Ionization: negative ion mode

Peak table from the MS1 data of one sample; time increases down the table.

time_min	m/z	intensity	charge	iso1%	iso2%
10.90	891.685	5.1e4	-	-	-
10.90	889.191	4.5e4	-	-	-
10.90	891.069	4.4e4	2	85	-
10.90	888.448	4.3e4	-	-	-
10.90	891.490	3.5e4	3	87	-
10.90	890.516	3.4e4	-	-	-
10.90	891.787	3.4e4	2	62	-
10.90	891.243	3.2e4	3	115	-
10.90	892.072	2.6e4	-	-	-
10.90	792.194	1.7e4	2	113	-
10.90	892.537	1.6e4	3	101	-
10.90	808.672	1.5e4	1	57	-
10.90	792.149	1.4e4	-	-	-
10.90	872.636	1.3e4	-	-	-
10.90	761.622	1.3e4	-	-	-
10.90	782.656	1.3e4	-	-	-
10.90	887.619	1.1e4	-	-	-
10.93	890.819	2.1e5	1	15	-
10.93	890.556	9.6e4	1	39	-
10.93	863.378	8.3e4	-	-	-
10.93	863.197	6.9e4	-	-	-
10.93	756.604	5.9e4	1	49	15
10.96	889.335	1.2e5	1	50	-
10.96	889.995	7.7e4	1	70	42
10.96	864.909	4.7e4	-	-	-
10.96	806.596	4.2e4	1	52	-
10.96	892.498	2.6e4	-	-	-
10.96	732.561	2.5e4	1	49	-
10.96	582.547	2.0e4	-	-	-
10.96	550.523	2.0e4	-	-	-
10.98	776.582	3.1e4	-	-	-
10.98	930.640	2.2e4	1	56	-
10.98	620.601	1.7e4	-	-	-
10.98	646.618	1.6e4	1	51	-
11.01	863.075	2.1e4	-	-	-
11.04	580.534	1.0e5	1	42	-
11.04	881.565	2.9e4	-	-	-
11.04	767.230	2.3e4	1	52	-
11.04	767.167	2.1e4	1	57	-
11.04	767.487	2.0e4	3	122	-
11.04	768.462	1.8e4	-	-	-
11.04	767.099	1.7e4	-	-	-
11.04	881.120	1.5e4	3	254	-
11.04	768.268	1.3e4	3	208	-
11.04	768.300	1.3e4	-	-	-
11.04	883.842	1.1e4	-	-	-
11.06	880.880	1.6e5	1	22	11
11.06	766.659	1.2e5	1	60	15
11.06	766.751	9.8e4	1	35	-
11.06	882.781	4.6e4	-	-	-
11.06	881.395	4.5e4	1	48	-
11.06	880.919	4.3e4	2	96	-
11.06	788.630	4.2e4	1	67	-
11.06	736.533	3.9e4	1	48	-
11.06	882.022	3.7e4	1	42	-
11.06	881.919	3.6e4	1	68	-
11.06	881.984	3.4e4	1	46	-
11.06	881.256	3.0e4	1	81	50
11.06	882.088	2.9e4	1	52	-
11.06	881.956	2.8e4	1	52	38
11.06	882.156	2.8e4	1	52	-
11.06	882.541	2.7e4	1	54	-
11.06	767.357	2.7e4	3	108	-
11.06	882.056	2.7e4	3	80	-
11.06	882.123	2.6e4	1	52	-
11.06	767.262	2.6e4	2	130	-
11.06	767.454	2.6e4	3	94	-
11.06	882.193	2.6e4	1	48	-
11.06	767.392	2.5e4	1	65	-
11.06	703.536	2.5e4	-	-	-
11.06	882.503	2.5e4	1	62	-
11.06	882.436	2.4e4	1	58	-
11.06	882.472	2.3e4	-	-	-
11.06	881.153	2.2e4	3	218	-
11.06	881.191	2.1e4	3	202	-
11.06	767.197	2.1e4	2	141	-
11.06	882.330	2.1e4	1	68	-
11.06	882.297	2.1e4	1	65	-
11.06	767.879	2.0e4	-	-	-
11.06	767.851	1.9e4	-	-	-
11.06	883.700	1.9e4	-	-	-
11.06	882.365	1.9e4	1	75	-
11.06	881.089	1.7e4	3	236	-
11.06	767.133	1.7e4	1	76	-
11.06	768.333	1.5e4	3	119	-
11.06	767.943	1.5e4	-	-	-
11.06	768.009	1.5e4	-	-	-
11.06	768.364	1.5e4	-	-	-
11.06	767.036	1.5e4	1	78	-
11.06	768.072	1.4e4	3	123	-
11.06	766.976	1.3e4	-	-	-
11.06	883.878	1.2e4	-	-	-
11.06	848.547	1.1e4	-	-	-
11.09	778.601	6.5e4	1	49	-
11.09	881.216	4.6e4	1	52	-
11.09	832.612	4.6e4	-	-	-
11.09	704.562	3.6e4	1	45	-
11.09	303.234	3.1e4	-	-	-
11.09	1024.667	1.8e4	-	-	-
11.09	906.723	1.7e4	-	-	-
11.09	906.763	1.5e4	-	-	-
11.09	883.408	1.4e4	-	-	-
11.09	768.429	1.3e4	-	-	-
11.09	906.794	1.1e4	-	-	-
11.12	255.233	2.2e5	1	19	-
11.12	875.598	4.4e4	-	-	-
11.12	758.576	2.5e4	1	49	-
11.12	802.600	2.3e4	1	55	-
11.12	491.324	1.8e4	-	-	-
11.12	383.354	1.2e4	-	-	-
11.15	914.645	1.5e5	1	59	25
11.15	889.788	3.6e4	-	-	-
11.15	312.854	2.6e4	-	-	-
11.15	704.529	1.8e4	-	-	-
11.15	800.566	1.7e4	-	-	-
11.15	827.686	1.2e4	-	-	-
11.15	184.061	1.2e4	-	-	-
11.17	804.617	8.3e4	1	47	18
11.17	895.428	4.6e4	1	29	17
11.17	652.538	2.3e4	1	64	-
11.17	312.872	1.9e4	-	-	-
11.17	312.896	1.4e4	-	-	-
11.17	588.575	1.2e4	-	-	-
11.20	894.553	6.7e4	-	-	-
11.20	894.269	6.3e4	1	56	-
11.20	895.571	2.5e4	2	77	-
11.20	896.254	1.5e4	1	58	-
11.20	619.588	1.3e4	-	-	-
11.20	241.003	1.2e4	-	-	-
11.20	166.051	1.0e4	-	-	-
11.23	842.596	1.5e5	1	52	-
11.23	892.969	1.2e5	2	65	-
11.23	755.572	1.1e5	1	50	15
11.23	281.249	9.9e4	1	21	-
11.23	815.593	9.7e4	-	-	-
11.23	894.029	7.7e4	1	54	28
11.23	894.165	6.9e4	3	106	-
11.23	894.098	6.6e4	1	54	34
11.23	893.961	6.4e4	1	71	39
11.23	893.297	6.1e4	1	64	-
11.23	893.260	6.1e4	-	-	-
11.23	893.331	6.1e4	1	60	46
11.23	893.990	5.8e4	2	126	-
11.23	894.063	5.6e4	1	57	34
11.23	894.130	5.5e4	1	63	-
11.23	893.156	5.2e4	3	186	-
11.23	893.033	5.1e4	3	150	-
11.23	865.967	4.8e4	2	57	-
11.23	894.993	3.7e4	2	129	-
11.23	895.169	3.2e4	2	108	-
11.23	895.784	2.7e4	1	52	35
11.23	893.193	2.7e4	-	-	-
11.23	896.003	2.3e4	2	54	-
11.23	650.612	1.7e4	-	-	-
11.23	824.666	1.2e4	-	-	-
11.23	896.289	1.2e4	2	119	-
11.25	893.545	1.2e5	3	165	-
11.25	893.401	9.1e4	1	50	-
11.25	893.221	6.6e4	1	62	-
11.25	894.206	4.5e4	1	57	40
11.25	870.628	4.4e4	1	58	-
11.25	894.373	4.1e4	1	76	-
11.25	895.537	3.1e4	2	68	-
11.25	812.666	2.6e4	1	55	-
11.25	740.608	2.4e4	1	49	-
11.25	892.323	1.6e4	-	-	-
11.25	897.496	1.2e4	-	-	-
11.25	659.505	1.1e4	-	-	-
11.28	893.437	9.0e4	1	58	-
11.28	676.526	7.6e4	1	34	10
11.28	866.784	5.2e4	1	28	-
11.28	891.803	3.6e4	-	-	-
11.28	866.115	3.6e4	1	54	-
11.28	892.463	2.3e4	-	-	-
11.28	865.090	2.2e4	3	212	-
11.28	892.430	2.1e4	-	-	-
11.28	796.590	2.1e4	1	52	-
11.28	551.486	2.1e4	1	44	-
11.28	867.019	1.9e4	3	83	-
11.28	832.651	1.8e4	1	50	-
11.28	867.885	1.3e4	-	-	-
11.28	865.056	1.2e4	-	-	-
11.31	866.680	1.1e5	-	-	-
11.31	864.922	9.3e4	1	44	37
11.31	730.548	6.1e4	1	32	-
11.31	865.393	5.2e4	2	86	-
11.31	894.785	4.9e4	-	-	-
11.31	865.462	4.6e4	1	60	30
11.31	865.217	4.1e4	1	64	36
11.31	866.151	3.3e4	1	58	-
11.31	866.186	3.2e4	1	49	-
11.31	865.255	3.2e4	-	-	-
11.31	865.154	3.1e4	3	186	-
11.31	866.497	3.0e4	3	116	-
11.31	866.255	2.8e4	1	65	32
11.31	866.429	2.7e4	2	128	-
11.31	866.359	2.6e4	2	117	-
11.31	866.291	2.5e4	1	60	-
11.31	867.050	2.1e4	1	59	-
11.31	866.981	2.0e4	1	65	-
11.31	867.745	1.9e4	-	-	-
11.31	867.536	1.6e4	-	-	-
11.31	892.353	1.6e4	-	-	-
11.31	867.327	1.5e4	-	-	-
11.31	867.850	1.5e4	-	-	-
11.31	867.919	1.4e4	-	-	-
11.31	868.022	1.4e4	-	-	-
11.31	868.764	1.3e4	-	-	-
11.31	867.955	1.3e4	-	-	-
11.31	868.093	1.2e4	-	-	-
11.31	339.328	1.2e4	-	-	-
11.34	890.831	2.0e5	1	18	-
11.34	890.727	1.5e5	1	58	-
11.34	891.696	1.1e5	-	-	-
11.34	891.594	1.0e5	-	-	-
11.34	891.771	6.5e4	-	-	-
11.34	865.532	5.6e4	2	121	-
11.34	890.870	3.8e4	-	-	-
11.34	750.625	3.0e4	1	38	-
11.34	891.455	2.4e4	-	-	-
11.34	750.660	2.2e4	-	-	-
11.34	891.522	2.1e4	-	-	-
11.34	865.120	1.7e4	-	-	-
11.34	866.954	1.7e4	3	89	-
11.34	750.690	1.4e4	-	-	-
11.34	781.582	1.2e4	-	-	-
11.34	932.654	1.2e4	-	-	-
11.34	758.618	1.1e4	-	-	-
11.36	700.575	2.2e5	1	27	5
11.36	700.607	1.2e5	1	36	10
11.36	700.698	1.2e5	1	15	-
11.36	700.794	1.6e4	3	73	-
11.36	701.403	1.4e4	3	113	-
11.36	701.344	1.3e4	3	191	-
11.36	701.281	1.3e4	-	-	-
11.36	701.251	1.3e4	-	-	-
11.36	701.311	1.3e4	-	-	-
11.36	701.800	1.1e4	-	-	-
11.36	701.096	1.1e4	3	86	-
11.39	837.581	1.5e5	1	51	20
11.39	924.651	5.0e4	1	59	-
11.39	800.458	1.6e4	-	-	-
11.39	861.645	1.3e4	-	-	-
11.39	865.191	1.2e4	-	-	-
11.42	874.474	3.1e4	1	64	-
11.42	930.603	1.8e4	1	66	-
11.42	776.993	1.3e4	-	-	-
11.42	907.753	1.2e4	-	-	-
11.45	833.615	2.0e5	1	52	16
11.45	775.366	4.5e4	2	70	-
11.45	776.474	4.0e4	-	-	-
11.45	876.486	2.3e4	2	66	-
11.45	777.155	1.5e4	-	-	-
11.45	826.475	1.2e4	-	-	-
11.45	774.955	1.1e4	-	-	-
11.47	876.851	1.4e5	1	25	12
11.47	876.752	1.3e5	1	57	32
11.47	774.790	1.3e5	1	28	12
11.47	878.683	5.5e4	-	-	-
11.47	775.271	4.2e4	1	51	-
11.47	774.826	4.0e4	2	98	-
11.47	775.304	3.9e4	1	57	-
11.47	775.238	3.3e4	1	54	-
11.47	775.176	3.2e4	1	56	-
11.47	878.785	3.1e4	-	-	-
11.47	775.889	3.0e4	1	57	-
11.47	877.924	2.9e4	1	61	-
11.47	775.141	2.8e4	1	61	-
11.47	878.026	2.8e4	1	38	-
11.47	776.375	2.7e4	3	138	-
11.47	775.956	2.6e4	-	-	-
11.47	877.987	2.6e4	1	54	-
11.47	775.044	2.6e4	1	79	-
11.47	775.987	2.5e4	3	87	-
11.47	878.090	2.4e4	1	45	-
11.47	878.159	2.3e4	1	51	-
11.47	776.344	2.3e4	1	56	-
11.47	776.020	2.1e4	1	71	-
11.47	776.084	2.0e4	3	165	-
11.47	878.505	2.0e4	1	53	-
11.47	776.929	2.0e4	2	74	-
11.47	877.026	2.0e4	3	148	-
11.47	776.832	2.0e4	1	51	-
11.47	878.195	1.9e4	1	53	-
11.47	878.263	1.9e4	1	57	-
11.47	878.473	1.8e4	-	-	-
11.47	776.215	1.8e4	1	64	-
11.47	878.403	1.8e4	1	59	-
11.47	878.332	1.7e4	-	-	-
11.47	878.227	1.7e4	1	68	-
11.47	878.438	1.6e4	1	66	-
11.47	877.156	1.6e4	3	239	-
11.47	878.300	1.6e4	1	79	-
11.47	777.089	1.6e4	3	92	-
11.47	878.890	1.6e4	-	-	-
11.47	878.367	1.5e4	1	63	-
11.47	777.123	1.5e4	-	-	-
11.47	775.077	1.5e4	-	-	-
11.47	877.092	1.5e4	3	209	-
11.47	776.865	1.4e4	1	65	-
11.47	877.123	1.2e4	-	-	-
11.47	878.958	1.2e4	-	-	-
11.50	464.316	2.7e4	1	36	-
11.50	775.208	2.0e4	-	-	-
11.50	879.740	2.0e4	-	-	-
11.50	774.985	1.8e4	-	-	-
11.50	775.014	1.6e4	-	-	-
11.50	777.704	1.5e4	-	-	-
11.50	446.306	1.2e4	-	-	-
11.50	761.538	1.2e4	-	-	-
11.53	768.559	1.9e5	1	48	-
11.53	770.698	1.4e5	1	40	12
11.53	624.692	2.8e4	-	-	-
11.53	804.562	2.4e4	-	-	-
11.53	775.107	2.3e4	1	73	-
11.53	878.125	2.2e4	1	49	-
11.53	902.698	2.2e4	-	-	-
11.53	462.300	2.0e4	-	-	-
11.53	776.448	1.9e4	-	-	-
11.53	727.434	1.8e4	2	62	-
11.53	771.405	1.6e4	-	-	-
11.53	726.909	1.6e4	3	110	-
11.53	877.331	1.5e4	-	-	-
11.53	877.191	1.4e4	-	-	-
11.53	771.308	1.4e4	-	-	-
11.53	727.466	1.4e4	2	75	-
11.53	820.828	1.3e4	-	-	-
11.53	807.599	1.3e4	1	76	-
11.53	777.319	1.3e4	-	-	-
11.53	771.927	1.2e4	-	-	-
11.53	771.176	1.1e4	-	-	-
11.55	726.717	2.0e5	1	13	-
11.55	726.624	1.7e5	1	37	10
11.55	770.793	1.3e5	1	15	-
11.55	726.660	9.4e4	1	61	10
11.55	830.641	8.3e4	1	51	-
11.55	770.735	8.0e4	1	64	15
11.55	726.752	4.3e4	1	52	-
11.55	866.598	3.8e4	1	43	-
11.55	590.554	3.6e4	1	44	-
11.55	771.766	3.2e4	-	-	-
11.55	726.784	2.8e4	2	68	-
11.55	771.831	1.9e4	-	-	-
11.55	727.817	1.9e4	2	60	-
11.55	877.223	1.8e4	-	-	-
11.55	770.894	1.8e4	-	-	-
11.55	771.471	1.7e4	3	114	-
11.55	771.532	1.7e4	3	86	-
11.55	727.123	1.3e4	-	-	-
11.55	727.088	1.3e4	-	-	-
11.55	727.849	1.3e4	-	-	-
11.55	727.028	1.3e4	-	-	-
11.55	769.628	1.3e4	-	-	-
11.55	771.957	1.2e4	-	-	-
11.55	727.910	1.2e4	-	-	-
11.55	771.991	1.2e4	-	-	-
11.55	771.243	1.2e4	1	74	-
11.55	771.211	1.2e4	-	-	-
11.55	771.275	1.1e4	-	-	-
11.55	772.054	1.1e4	-	-	-
11.55	728.034	1.0e4	-	-	-
11.55	772.443	1.0e4	-	-	-
11.58	778.571	1.7e5	1	30	-
11.58	727.691	3.3e4	-	-	-
11.58	565.267	3.3e4	2	69	-
11.58	565.212	3.1e4	-	-	-
11.58	624.749	2.9e4	1	41	-
11.58	565.073	2.7e4	3	68	-
11.58	565.101	2.7e4	3	66	-
11.58	565.016	2.1e4	3	93	-
11.58	566.217	2.0e4	2	72	-
11.58	564.962	1.9e4	3	111	-
11.58	564.911	1.7e4	-	-	-
11.58	566.077	1.6e4	3	66	-
11.58	565.964	1.3e4	3	109	-
11.58	565.937	1.2e4	-	-	-
11.58	564.936	1.2e4	-	-	-
11.58	843.666	1.1e4	-	-	-
11.58	565.909	1.1e4	2	95	-
11.58	625.239	1.1e4	-	-	-
11.61	564.717	2.2e5	1	18	7
11.61	564.637	2.1e5	1	42	9
11.61	624.602	1.5e5	1	35	-
11.61	564.746	9.8e4	1	26	11
11.61	308.297	7.9e4	1	22	-
11.61	516.517	5.8e4	1	40	-
11.61	534.528	5.6e4	1	39	-
11.61	532.512	3.7e4	1	40	-
11.61	565.156	3.3e4	3	66	-
11.61	565.238	3.3e4	-	-	-
11.61	565.184	3.1e4	-	-	-
11.61	565.321	3.0e4	2	50	-
11.61	565.128	2.8e4	3	75	-
11.61	565.045	2.6e4	3	84	-
11.61	610.545	2.5e4	1	57	-
11.61	806.596	2.5e4	-	-	-
11.61	625.693	2.3e4	-	-	-
11.61	624.779	2.1e4	1	54	-
11.61	566.243	2.1e4	2	50	-
11.61	566.105	1.7e4	2	111	-
